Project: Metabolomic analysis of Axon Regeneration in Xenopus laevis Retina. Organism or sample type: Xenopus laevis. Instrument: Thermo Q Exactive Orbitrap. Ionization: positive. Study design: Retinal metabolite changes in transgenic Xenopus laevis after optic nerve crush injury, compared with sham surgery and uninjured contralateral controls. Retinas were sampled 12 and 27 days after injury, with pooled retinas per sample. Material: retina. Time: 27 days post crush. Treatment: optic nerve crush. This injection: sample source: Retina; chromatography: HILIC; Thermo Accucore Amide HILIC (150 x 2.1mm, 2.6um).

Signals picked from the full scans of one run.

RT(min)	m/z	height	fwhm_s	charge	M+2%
14.56	186.1851	2.4e6	8	-	-
14.56	144.1382	2.4e6	8	-	-
14.56	708.4885	2.3e6	7	-	-
14.56	136.1120	2.3e6	7	-	-
14.56	117.1024	2.3e6	7	-	-
14.56	150.1276	2.2e6	7	-	-
14.56	233.0783	2.2e6	7	-	-
14.56	173.0783	2.2e6	6	-	-
14.56	425.2866	2.0e6	6	-	-
14.56	432.2799	2.0e6	8	-	-
14.56	437.2353	1.9e6	8	-	-
14.56	214.2163	1.7e6	8	-	-
14.56	669.4175	1.7e6	8	-	-
14.56	342.1014	1.6e6	5	-	-
14.56	328.2325	1.4e6	8	-	-
14.56	195.1227	1.3e6	8	-	-
14.56	341.2656	1.2e6	8	-	-
14.56	516.3889	9.3e5	8	-	-
14.56	115.1232	9.0e5	3	-	-
14.56	326.2530	8.3e5	7	-	-
14.56	156.0420	8.1e5	8	-	-
14.56	121.0163	5.3e5	7	-	-
14.58	87.6955	1.9e5	6	-	-
14.67	298.3096	2.3e6	4	1	-
14.67	88.1125	2.2e6	4	1	-
14.67	146.1172	1.8e6	4	-	-
14.67	304.2990	1.7e6	4	1	-
14.67	111.0918	1.6e6	4	-	-
14.67	273.1665	1.5e6	4	1	-
14.67	324.1503	1.5e6	4	1	-
14.67	256.2992	1.4e6	4	1	-
14.67	282.3148	1.3e6	4	1	-
14.67	167.1539	1.2e6	4	1	-
14.67	105.1105	1.2e6	4	-	-
14.67	353.1444	1.2e6	4	1	-
14.67	132.1018	1.1e6	4	-	-
14.67	263.0882	1.0e6	4	1	-
14.67	217.1042	9.4e5	4	1	-
14.67	360.3614	7.4e5	4	-	-
14.67	125.1072	7.4e5	4	-	-
14.67	215.1249	7.2e5	4	-	-
14.67	300.3253	6.9e5	4	-	-
14.67	118.1227	6.2e5	4	-	-
14.67	337.1454	5.9e5	4	-	-
14.67	203.1750	5.7e5	4	-	-
14.67	277.1134	5.6e5	4	-	-
14.67	102.1280	5.1e5	4	1	-
14.67	79.9902	4.6e5	4	-	-
14.67	313.1977	4.6e5	4	-	-
14.67	296.2940	4.5e5	4	1	-
14.67	255.1560	4.3e5	6	-	-
14.67	153.1383	4.1e5	4	-	-
14.67	261.1301	3.5e5	4	-	-
14.67	331.2081	3.5e5	4	-	-
14.67	87.1002	3.4e5	4	-	-
14.67	130.1589	3.4e5	4	-	-
14.67	371.0912	3.4e5	4	-	-
14.67	305.1563	3.4e5	4	-	-
14.67	493.3122	3.3e5	5	-	-
14.67	346.3095	3.2e5	4	1	-
14.67	116.1070	3.1e5	4	-	-
14.67	87.0921	3.0e5	4	-	-
14.67	553.3122	3.0e5	4	-	-
14.67	620.4353	3.0e5	4	-	-
14.67	641.3645	3.0e5	5	-	-
14.67	155.1441	2.8e5	4	-	-
14.67	160.1329	2.7e5	4	-	-
14.67	389.1767	2.7e5	4	-	-
14.67	576.4090	2.7e5	4	1	-
14.67	532.3829	2.6e5	4	1	-
14.67	139.1227	2.6e5	4	-	-
14.67	301.3286	2.5e5	4	-	-
14.67	141.1383	2.5e5	4	-	-
14.67	193.1332	2.5e5	5	-	-
14.67	597.3383	2.4e5	5	-	-
14.67	250.2006	2.4e5	4	-	-
14.67	270.2785	2.4e5	4	-	-
14.67	100.1123	2.3e5	4	-	-
14.67	196.2056	2.3e5	3	-	-
14.67	664.4615	2.3e5	5	-	-
14.67	173.0781	2.2e5	4	-	-
14.67	308.2423	2.2e5	4	-	-
14.67	312.2888	2.2e5	6	-	-
14.67	685.3906	2.1e5	6	-	-
14.67	118.0863	2.1e5	4	-	-
14.67	391.1924	2.1e5	4	-	-
14.67	240.1800	2.1e5	4	-	-
14.67	708.4876	2.0e5	4	-	-
14.67	182.1900	2.0e5	4	-	-
14.67	344.2270	2.0e5	7	-	-
14.67	97.0763	2.0e5	4	-	-
14.67	296.2424	1.9e5	4	-	-
14.67	342.1010	1.8e5	5	-	-
14.67	127.1229	1.8e5	4	-	-
14.67	114.1278	1.7e5	5	-	-
14.67	280.2991	1.7e5	6	-	-
14.67	300.2010	1.7e5	5	-	-
14.67	488.3568	1.7e5	4	-	-
14.67	205.1906	1.7e5	4	-	-
14.67	115.1230	1.6e5	5	-	-
14.67	318.2913	1.6e5	6	-	-
14.67	254.2836	1.6e5	4	-	-
14.67	349.1823	1.6e5	7	-	-
14.67	330.3146	1.5e5	4	-	-
14.67	581.3645	1.5e5	7	-	-
14.67	212.1488	1.5e5	4	-	-
14.67	425.2860	1.4e5	5	-	-
14.67	123.0790	1.4e5	4	-	-
14.74	105.0425	2.5e6	4	-	-
14.74	102.0916	1.7e6	4	1	-
14.74	88.1125	1.7e6	4	-	-
14.74	113.1074	1.5e6	4	1	-
14.74	352.1816	8.9e5	4	1	-
14.74	332.3303	7.5e5	4	1	-
14.74	279.0927	6.9e5	4	1	-
14.74	83.0609	6.1e5	3	-	-
14.74	298.3097	5.9e5	4	1	-
14.74	111.0918	4.7e5	4	-	-
14.74	304.2991	4.6e5	4	1	-
14.74	256.2992	4.1e5	4	-	-
14.74	273.1666	4.0e5	4	-	-
14.74	282.3148	3.8e5	4	-	-
14.74	146.1173	3.8e5	4	-	-
14.74	324.1504	3.6e5	4	-	-
14.74	102.1280	3.4e5	4	-	-
14.74	353.1444	3.2e5	4	1	-
14.74	263.0883	3.1e5	4	-	-
14.74	132.1018	2.8e5	4	-	-
14.74	217.1042	2.7e5	4	-	-
14.74	87.1002	2.6e5	4	-	-
14.74	360.3616	2.3e5	4	-	-
14.74	300.3253	2.2e5	4	-	-
14.74	75.1003	2.2e5	4	-	-
14.74	125.1073	2.2e5	4	-	-
14.74	118.1227	2.1e5	4	-	-
14.74	337.1455	2.0e5	4	-	-
14.74	277.1134	1.9e5	4	-	-
14.74	313.1977	1.8e5	4	-	-
14.74	331.2082	1.7e5	4	-	-
14.74	261.1303	1.4e5	4	-	-
14.74	215.1249	1.4e5	4	-	-
14.83	86.0969	1.3e6	4	-	-
14.83	113.1074	4.6e5	4	-	-
14.83	83.0609	2.8e5	4	-	-
14.90	87.0921	1.2e6	3	-	-
14.90	299.3132	8.5e5	6	-	-
14.90	346.3098	6.1e5	6	-	-
14.90	283.3184	6.1e5	6	-	-
14.90	121.0163	5.5e5	4	-	-
14.90	685.3912	4.9e5	3	1	-
14.90	115.1231	4.8e5	3	-	-
14.90	537.3389	4.7e5	6	-	-
14.90	625.3910	4.1e5	6	-	-
14.90	664.4619	4.0e5	6	-	-
14.90	361.3650	3.7e5	6	-	-
14.90	254.2837	3.3e5	3	-	-
14.90	495.0896	3.3e5	6	-	-
14.90	280.2994	3.2e5	6	-	-
14.90	509.2867	2.9e5	6	1	-
14.90	388.2532	2.9e5	7	-	-
14.90	336.2737	2.6e5	6	-	-
14.90	669.4173	2.6e5	6	-	-
14.90	321.1304	2.5e5	6	-	-
14.90	284.3221	2.4e5	3	-	-
14.90	81.9883	2.3e5	3	-	-
14.90	278.0665	2.3e5	4	2	-
14.90	598.3419	2.2e5	3	-	-
14.90	297.2974	2.2e5	3	-	-
14.90	268.2112	2.1e5	7	-	-
14.90	577.4130	2.1e5	6	-	-
14.90	172.1693	1.9e5	6	-	-
14.90	713.4435	1.9e5	5	-	-
14.90	374.3410	1.7e5	3	-	-
14.90	334.3370	1.7e5	6	-	-
14.90	533.3869	1.7e5	3	-	-
14.90	329.1928	1.6e5	6	-	-
14.90	511.0847	1.6e5	6	-	-
14.90	310.2734	1.5e5	3	-	-
14.90	631.2994	1.4e5	8	-	-
14.91	453.2087	2.3e5	6	-	-
14.91	328.2323	1.6e5	6	-	-
14.91	106.0654	1.6e5	5	-	-
14.95	217.1044	2.5e6	4	1	-
14.95	353.1447	2.4e6	6	1	-
14.95	125.1074	2.2e6	4	1	-
14.95	87.1003	2.2e6	4	-	-
14.95	102.1281	2.0e6	6	1	12
14.95	75.1004	1.9e6	4	-	-
14.95	79.9903	1.7e6	4	-	-
14.95	300.3255	1.7e6	6	1	-
14.95	118.1228	1.6e6	6	1	-
14.95	337.1458	1.4e6	4	1	-
14.95	313.1980	1.4e6	4	1	-
14.95	360.3617	1.4e6	6	-	-
14.95	277.1136	1.3e6	6	1	-
14.95	97.0764	1.3e6	4	-	-
14.95	139.1229	1.2e6	4	1	-
14.95	261.1305	1.2e6	4	1	-
14.95	331.2084	1.1e6	6	1	-
14.95	130.1590	1.1e6	4	1	-
14.95	114.1108	1.1e6	6	-	-
14.95	305.1566	1.1e6	4	-	-
14.95	215.1251	1.0e6	6	1	-
14.95	203.1752	9.9e5	6	1	-
14.95	144.9820	9.7e5	6	1	46
14.95	296.2942	9.1e5	6	-	-
14.95	153.1384	9.1e5	6	1	-
14.95	100.1125	8.9e5	4	-	-
14.95	95.0608	7.9e5	4	-	-
14.95	116.1071	7.8e5	4	-	-
14.95	255.1563	7.7e5	4	1	-
14.95	597.3389	7.7e5	6	-	-
14.95	155.1443	7.5e5	4	-	-
14.95	103.0951	7.2e5	4	-	-
14.95	196.2057	7.0e5	4	-	-
14.95	89.1159	6.9e5	4	-	-
14.95	493.3127	6.7e5	6	1	-
14.95	141.1384	6.4e5	6	-	-
14.95	641.3652	6.2e5	6	1	-
14.95	312.2890	6.0e5	6	1	-
14.95	371.0916	5.9e5	6	1	-
14.95	576.4095	5.6e5	6	-	-
14.95	182.1902	5.5e5	4	1	-
14.95	349.1827	5.3e5	4	-	-
14.95	553.3127	5.3e5	6	1	-
14.95	193.1333	5.3e5	6	-	-
14.95	119.1180	5.3e5	6	-	-
14.95	620.4356	5.2e5	6	1	-
14.95	160.1330	5.1e5	6	-	-
14.95	532.3834	5.1e5	6	-	-
14.95	127.1230	5.0e5	6	-	-
14.95	226.9511	4.8e5	4	-	-
14.95	318.2916	4.5e5	6	1	33
14.95	270.2787	4.3e5	6	1	-
14.95	318.2786	4.3e5	4	-	-
14.95	389.1769	4.3e5	7	1	-
14.95	114.1279	4.2e5	6	-	-
14.95	393.2088	4.2e5	4	-	-
14.95	240.1801	4.2e5	6	-	-
14.95	228.2683	4.0e5	4	-	-
14.95	581.3650	3.9e5	6	1	-
14.95	308.2425	3.8e5	6	1	-
14.95	365.1565	3.6e5	6	-	-
14.95	81.0453	3.6e5	6	-	-
14.95	296.2427	3.6e5	6	-	-
14.95	108.0810	3.6e5	7	-	-
14.95	387.0864	3.6e5	6	1	-
14.95	449.2866	3.5e5	4	1	-
14.95	391.1926	3.5e5	6	-	-
14.95	344.2274	3.5e5	4	-	-
14.95	123.0791	3.4e5	6	-	-
14.95	330.3149	3.3e5	6	1	-
14.95	118.0864	3.3e5	6	-	-
14.95	94.0656	3.3e5	4	-	-
14.95	342.3360	3.3e5	6	1	-
14.95	488.3573	3.3e5	6	1	-
14.95	301.0748	3.1e5	4	-	-
14.95	101.1077	3.1e5	6	-	-
14.95	158.1538	3.1e5	4	-	-
14.95	326.3775	3.0e5	6	-	-
14.95	300.2012	3.0e5	6	-	-
14.95	302.2837	2.9e5	4	1	-
14.95	251.1849	2.9e5	4	-	-
14.95	425.2865	2.9e5	6	1	-
14.95	342.1012	2.9e5	6	-	-
14.95	729.4175	2.8e5	6	-	-
14.95	708.4879	2.8e5	6	1	-
14.95	144.1382	2.8e5	4	-	-
14.95	479.0949	2.7e5	6	-	-
14.95	74.0719	2.7e5	6	-	-
14.95	222.1697	2.7e5	4	-	-
14.95	141.1020	2.6e5	6	-	-
14.95	350.1661	2.6e5	4	-	-
14.95	233.2008	2.6e5	6	-	-
14.95	122.0965	2.6e5	6	-	-
14.95	174.1487	2.6e5	4	-	-
14.95	405.0525	2.5e5	6	1	37
14.95	409.1827	2.4e5	6	-	-
14.95	437.2351	2.4e5	6	-	-
14.95	136.1120	2.4e5	4	-	-
14.95	348.3254	2.4e5	6	-	-
14.95	129.1386	2.3e5	6	-	-
14.95	233.0782	2.3e5	6	-	-
14.95	173.0783	2.3e5	6	-	-
14.95	212.1489	2.3e5	6	-	-
14.95	117.1024	2.3e5	4	-	-
14.95	773.4436	2.3e5	6	-	-
14.95	250.2008	2.3e5	6	-	-
14.95	150.1276	2.3e5	6	-	-
14.95	314.3047	2.3e5	6	-	-
14.95	155.1541	2.2e5	6	-	-
14.95	116.1435	2.2e5	4	-	-
14.95	71.0736	2.2e5	9	-	-
14.95	183.1491	2.1e5	6	-	-
14.95	277.1044	2.1e5	6	-	-
14.95	186.1850	2.1e5	6	-	-
14.95	432.2797	2.1e5	6	-	-
14.95	294.9386	2.1e5	5	-	-
14.95	405.2604	2.1e5	6	-	-
14.95	271.1511	2.0e5	4	-	-
14.95	368.4244	2.0e5	6	-	-
14.95	341.2656	2.0e5	6	-	-
14.95	106.0865	1.9e5	6	-	-
14.95	389.2502	1.9e5	6	-	-
14.95	242.2838	1.9e5	6	-	-
14.95	90.0918	1.8e5	6	-	-
14.95	242.9252	1.8e5	6	-	-
14.95	158.9639	1.8e5	5	-	-
14.95	195.1225	1.8e5	4	-	-
14.95	375.1613	1.8e5	6	-	-
14.95	270.3149	1.7e5	5	-	-
14.95	188.1642	1.7e5	6	-	-
14.95	193.1811	1.7e5	6	-	-
14.95	84.0643	1.7e5	8	-	-
14.95	210.1333	1.7e5	4	-	-
14.95	368.3516	1.7e5	6	-	-
14.95	200.2006	1.7e5	6	-	-
14.95	108.0577	1.7e5	6	-	-
14.95	457.2764	1.7e5	5	-	-
14.95	497.2350	1.7e5	6	-	-
14.95	245.1356	1.6e5	6	-	-
14.95	347.3131	1.6e5	6	-	-
14.95	120.0809	1.6e5	6	-	-
14.95	752.5139	1.6e5	7	1	-
14.95	340.3204	1.6e5	5	-	-
14.95	665.4652	1.5e5	6	-	-
14.95	315.1773	1.5e5	6	-	-
14.95	481.2613	1.5e5	5	-	-
14.95	538.3422	1.5e5	6	-	-
14.95	259.1511	1.5e5	7	-	-
14.95	157.1698	1.5e5	4	-	-
14.95	109.0762	1.5e5	4	-	-
14.95	114.1046	1.5e5	5	-	-
14.95	328.3204	1.5e5	6	-	-
14.95	322.1348	1.5e5	6	-	-
14.95	272.2943	1.4e5	6	-	-
14.95	362.9256	1.4e5	7	-	-
14.95	202.1799	1.4e5	5	-	-
14.95	91.0546	1.4e5	5	-	-
14.95	228.2319	1.4e5	4	-	-
14.95	355.2812	1.4e5	7	-	-
14.98	87.0921	5.7e5	4	-	-
14.98	115.1231	2.9e5	4	-	-
